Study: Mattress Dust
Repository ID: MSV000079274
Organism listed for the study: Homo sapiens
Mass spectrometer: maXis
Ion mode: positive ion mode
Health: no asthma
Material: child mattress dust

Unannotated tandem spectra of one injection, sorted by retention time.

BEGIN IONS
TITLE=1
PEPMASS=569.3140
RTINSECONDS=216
569.314 100
END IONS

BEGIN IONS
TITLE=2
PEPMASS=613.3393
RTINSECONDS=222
317.065 4
613.340 100
END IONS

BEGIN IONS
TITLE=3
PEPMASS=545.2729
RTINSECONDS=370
544.398 16
545.272 100
545.407 7
END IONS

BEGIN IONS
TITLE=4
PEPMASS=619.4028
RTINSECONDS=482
619.401 100
END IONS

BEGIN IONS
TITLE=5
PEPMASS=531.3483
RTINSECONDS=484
142.941 4
411.305 5
451.301 4
529.300 3
529.811 3
531.350 100
END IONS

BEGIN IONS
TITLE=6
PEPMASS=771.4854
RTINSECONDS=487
771.485 100
END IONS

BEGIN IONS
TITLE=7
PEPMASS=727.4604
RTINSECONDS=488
727.458 100
END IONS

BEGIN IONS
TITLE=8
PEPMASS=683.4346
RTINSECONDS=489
339.158 2
683.435 100
END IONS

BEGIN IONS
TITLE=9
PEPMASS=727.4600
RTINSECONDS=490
727.459 100
END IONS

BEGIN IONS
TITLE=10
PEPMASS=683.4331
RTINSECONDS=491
371.170 2
683.433 100
END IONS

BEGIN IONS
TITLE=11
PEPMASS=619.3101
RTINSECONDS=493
247.203 2
248.207 2
499.357 11
619.308 100
END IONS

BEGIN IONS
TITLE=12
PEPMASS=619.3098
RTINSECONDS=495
177.110 1
319.227 2
499.362 5
500.366 2
619.310 100
END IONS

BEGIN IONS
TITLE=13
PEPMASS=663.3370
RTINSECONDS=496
543.390 6
563.405 2
661.446 2
663.337 100
END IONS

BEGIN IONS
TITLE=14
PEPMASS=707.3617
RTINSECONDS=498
587.404 4
605.420 3
707.361 100
END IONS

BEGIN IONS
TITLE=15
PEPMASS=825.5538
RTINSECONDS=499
825.553 100
END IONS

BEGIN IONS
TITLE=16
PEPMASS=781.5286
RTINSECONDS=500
184.076 2
311.294 3
430.390 3
431.390 2
781.528 100
END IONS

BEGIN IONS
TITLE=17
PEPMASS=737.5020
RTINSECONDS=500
737.501 100
END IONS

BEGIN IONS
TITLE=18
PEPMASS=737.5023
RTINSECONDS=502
737.502 100
END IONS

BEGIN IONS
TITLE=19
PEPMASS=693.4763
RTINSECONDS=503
371.159 1
693.475 100
END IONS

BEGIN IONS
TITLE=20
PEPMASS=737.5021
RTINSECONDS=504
737.501 100
END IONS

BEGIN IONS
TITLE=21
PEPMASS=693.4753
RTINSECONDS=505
184.072 4
693.475 100
END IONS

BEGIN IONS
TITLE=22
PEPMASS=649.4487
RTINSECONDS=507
647.407 5
649.447 100
END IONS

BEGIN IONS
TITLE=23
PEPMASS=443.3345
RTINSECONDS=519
311.294 16
325.311 18
326.315 7
443.333 100
END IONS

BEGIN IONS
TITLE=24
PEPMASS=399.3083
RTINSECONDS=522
283.262 4
311.295 51
312.299 11
399.308 100
END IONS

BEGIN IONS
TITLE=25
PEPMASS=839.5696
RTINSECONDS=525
839.567 100
END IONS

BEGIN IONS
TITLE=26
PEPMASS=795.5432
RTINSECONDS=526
133.089 1
425.215 3
795.543 100
END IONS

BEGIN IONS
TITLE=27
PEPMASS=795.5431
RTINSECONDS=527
133.085 1
177.115 1
425.210 1
795.543 100
END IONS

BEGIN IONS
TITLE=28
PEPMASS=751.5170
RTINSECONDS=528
750.570 2
751.516 100
END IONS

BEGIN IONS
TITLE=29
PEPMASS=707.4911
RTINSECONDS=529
707.489 100
END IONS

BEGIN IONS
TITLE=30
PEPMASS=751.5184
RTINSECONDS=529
133.086 1
751.518 100
END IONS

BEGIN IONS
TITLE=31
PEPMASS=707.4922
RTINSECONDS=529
184.076 1
408.309 1
707.491 100
END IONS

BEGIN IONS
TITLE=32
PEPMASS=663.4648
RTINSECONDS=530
663.466 100
END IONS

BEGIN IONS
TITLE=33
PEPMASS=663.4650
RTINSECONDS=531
663.464 100
663.603 1
END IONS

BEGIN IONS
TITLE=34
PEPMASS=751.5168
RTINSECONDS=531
751.517 100
END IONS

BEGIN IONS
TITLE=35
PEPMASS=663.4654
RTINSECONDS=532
661.413 1
663.465 100
END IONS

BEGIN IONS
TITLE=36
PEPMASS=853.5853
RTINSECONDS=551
853.585 100
END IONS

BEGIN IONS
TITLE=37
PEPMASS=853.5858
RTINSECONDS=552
853.585 100
END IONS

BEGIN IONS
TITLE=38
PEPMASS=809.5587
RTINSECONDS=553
184.075 2
809.559 100
END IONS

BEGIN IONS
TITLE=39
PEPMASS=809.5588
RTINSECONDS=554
809.416 1
809.557 100
END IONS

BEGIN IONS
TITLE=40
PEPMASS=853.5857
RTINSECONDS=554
471.231 7
853.583 100
END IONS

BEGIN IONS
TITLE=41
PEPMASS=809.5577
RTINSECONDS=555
184.073 2
471.242 2
809.558 100
END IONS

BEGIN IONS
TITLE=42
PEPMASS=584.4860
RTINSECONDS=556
109.099 6
199.133 95
200.138 10
311.295 100
312.297 37
313.304 6
584.485 29
END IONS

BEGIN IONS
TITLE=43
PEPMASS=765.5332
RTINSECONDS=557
765.532 100
END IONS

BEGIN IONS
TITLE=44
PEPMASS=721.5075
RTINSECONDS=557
721.507 100
END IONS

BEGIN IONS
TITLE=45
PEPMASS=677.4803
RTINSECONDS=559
184.074 1
677.480 100
END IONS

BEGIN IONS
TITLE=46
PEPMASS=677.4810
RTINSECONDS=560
677.480 100
END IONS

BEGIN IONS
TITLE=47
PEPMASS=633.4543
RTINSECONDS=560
633.455 100
END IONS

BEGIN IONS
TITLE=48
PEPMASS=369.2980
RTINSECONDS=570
106.086 14
311.298 8
352.391 4
369.299 100
END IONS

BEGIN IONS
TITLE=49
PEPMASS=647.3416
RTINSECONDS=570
527.389 6
528.395 2
567.385 2
647.341 100
END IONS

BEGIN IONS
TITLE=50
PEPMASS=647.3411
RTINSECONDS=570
527.391 5
528.396 2
647.341 100
END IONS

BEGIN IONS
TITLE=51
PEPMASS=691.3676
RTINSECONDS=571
571.412 3
688.476 1
691.366 100
END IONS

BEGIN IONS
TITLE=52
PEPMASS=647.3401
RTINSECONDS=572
527.391 7
528.392 2
647.340 100
END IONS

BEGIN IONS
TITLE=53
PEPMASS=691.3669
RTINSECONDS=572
571.414 3
572.427 2
688.460 2
691.366 100
END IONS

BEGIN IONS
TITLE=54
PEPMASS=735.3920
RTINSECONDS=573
379.284 7
380.281 4
615.447 3
634.463 3
733.452 4
735.392 100
END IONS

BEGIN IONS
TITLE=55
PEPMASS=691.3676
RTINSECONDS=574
571.416 4
691.367 100
END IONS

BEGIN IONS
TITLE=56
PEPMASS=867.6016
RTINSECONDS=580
867.602 100
END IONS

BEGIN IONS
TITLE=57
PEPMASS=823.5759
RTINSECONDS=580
823.577 100
END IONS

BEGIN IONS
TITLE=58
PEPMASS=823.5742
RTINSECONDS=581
133.087 3
823.574 100
END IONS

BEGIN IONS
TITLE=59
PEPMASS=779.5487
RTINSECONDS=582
184.073 7
779.547 100
END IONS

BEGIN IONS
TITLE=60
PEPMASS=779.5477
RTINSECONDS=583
184.073 4
779.547 100
END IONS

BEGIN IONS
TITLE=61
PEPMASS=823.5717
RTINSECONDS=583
820.610 3
823.574 100
END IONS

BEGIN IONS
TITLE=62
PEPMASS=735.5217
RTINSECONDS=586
184.070 1
735.521 100
END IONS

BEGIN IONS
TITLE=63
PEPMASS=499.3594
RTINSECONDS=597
457.328 12
458.331 4
497.274 6
497.324 4
497.359 7
499.359 100
END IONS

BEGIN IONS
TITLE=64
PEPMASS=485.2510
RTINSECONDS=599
142.936 15
157.090 5
313.271 5
405.291 5
485.250 100
END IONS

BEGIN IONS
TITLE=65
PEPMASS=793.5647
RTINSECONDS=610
793.562 100
END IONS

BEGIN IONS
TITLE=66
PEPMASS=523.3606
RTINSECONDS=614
171.138 5
211.094 6
267.121 8
521.343 14
523.360 100
END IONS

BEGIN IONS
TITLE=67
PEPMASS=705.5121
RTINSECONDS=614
184.074 2
309.279 2
311.299 2
705.511 100
END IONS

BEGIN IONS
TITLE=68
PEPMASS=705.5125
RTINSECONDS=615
184.075 2
705.512 100
END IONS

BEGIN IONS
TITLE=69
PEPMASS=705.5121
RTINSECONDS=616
184.075 2
309.281 2
705.512 100
END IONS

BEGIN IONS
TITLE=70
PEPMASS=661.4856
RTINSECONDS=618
661.359 3
661.486 100
END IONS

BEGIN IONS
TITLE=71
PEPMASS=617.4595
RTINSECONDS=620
617.460 100
END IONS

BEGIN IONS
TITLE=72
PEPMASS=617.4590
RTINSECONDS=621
617.459 100
END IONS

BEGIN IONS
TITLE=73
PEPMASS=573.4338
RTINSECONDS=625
571.406 5
573.433 100
END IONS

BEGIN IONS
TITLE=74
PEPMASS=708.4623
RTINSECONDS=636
133.086 9
144.078 5
177.120 8
184.082 6
309.279 16
311.294 9
323.260 7
706.600 8
708.463 100
END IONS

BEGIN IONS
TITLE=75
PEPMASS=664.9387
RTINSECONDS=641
133.084 6
144.078 7
166.091 8
188.102 6
311.295 27
312.300 8
664.937 100
END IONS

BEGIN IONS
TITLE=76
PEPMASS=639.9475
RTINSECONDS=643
133.087 100
144.077 91
166.092 35
177.111 57
283.261 38
311.296 41
333.185 41
377.212 29
END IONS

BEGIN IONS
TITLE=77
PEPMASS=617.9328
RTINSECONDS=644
133.087 13
144.077 24
166.092 8
177.115 17
188.102 6
284.279 7
421.243 7
615.443 100
END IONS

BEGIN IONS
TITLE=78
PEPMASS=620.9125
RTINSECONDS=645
133.085 7
144.077 5
540.003 5
620.911 100
END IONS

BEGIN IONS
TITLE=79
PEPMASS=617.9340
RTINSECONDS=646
133.087 39
144.076 31
221.141 23
283.261 26
377.217 22
615.444 100
END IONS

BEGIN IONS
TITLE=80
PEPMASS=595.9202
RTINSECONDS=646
133.085 82
144.077 91
166.090 72
177.114 100
221.142 83
333.187 76
END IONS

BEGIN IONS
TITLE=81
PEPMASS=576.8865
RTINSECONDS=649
144.078 7
166.089 7
177.116 11
575.380 6
576.887 100
END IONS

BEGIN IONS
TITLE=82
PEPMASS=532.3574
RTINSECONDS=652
144.079 5
525.283 7
532.356 100
END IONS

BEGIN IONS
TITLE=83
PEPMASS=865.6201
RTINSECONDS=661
177.110 2
865.620 100
END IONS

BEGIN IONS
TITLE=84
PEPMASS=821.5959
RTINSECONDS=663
821.595 100
END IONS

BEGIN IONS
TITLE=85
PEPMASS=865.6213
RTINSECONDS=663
177.115 6
865.620 100
END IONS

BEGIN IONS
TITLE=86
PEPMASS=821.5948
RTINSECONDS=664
177.109 2
821.596 100
END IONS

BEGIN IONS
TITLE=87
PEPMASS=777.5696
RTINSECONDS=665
184.075 2
777.570 100
END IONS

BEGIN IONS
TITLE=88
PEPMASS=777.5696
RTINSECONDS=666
775.555 1
777.568 100
END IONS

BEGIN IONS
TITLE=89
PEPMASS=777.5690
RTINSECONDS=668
133.089 3
777.569 100
END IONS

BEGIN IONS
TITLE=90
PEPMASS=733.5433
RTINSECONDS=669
184.075 1
731.477 1
731.528 1
733.542 100
END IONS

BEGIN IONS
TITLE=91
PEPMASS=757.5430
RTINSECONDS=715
227.203 5
228.203 5
755.530 8
757.543 100
END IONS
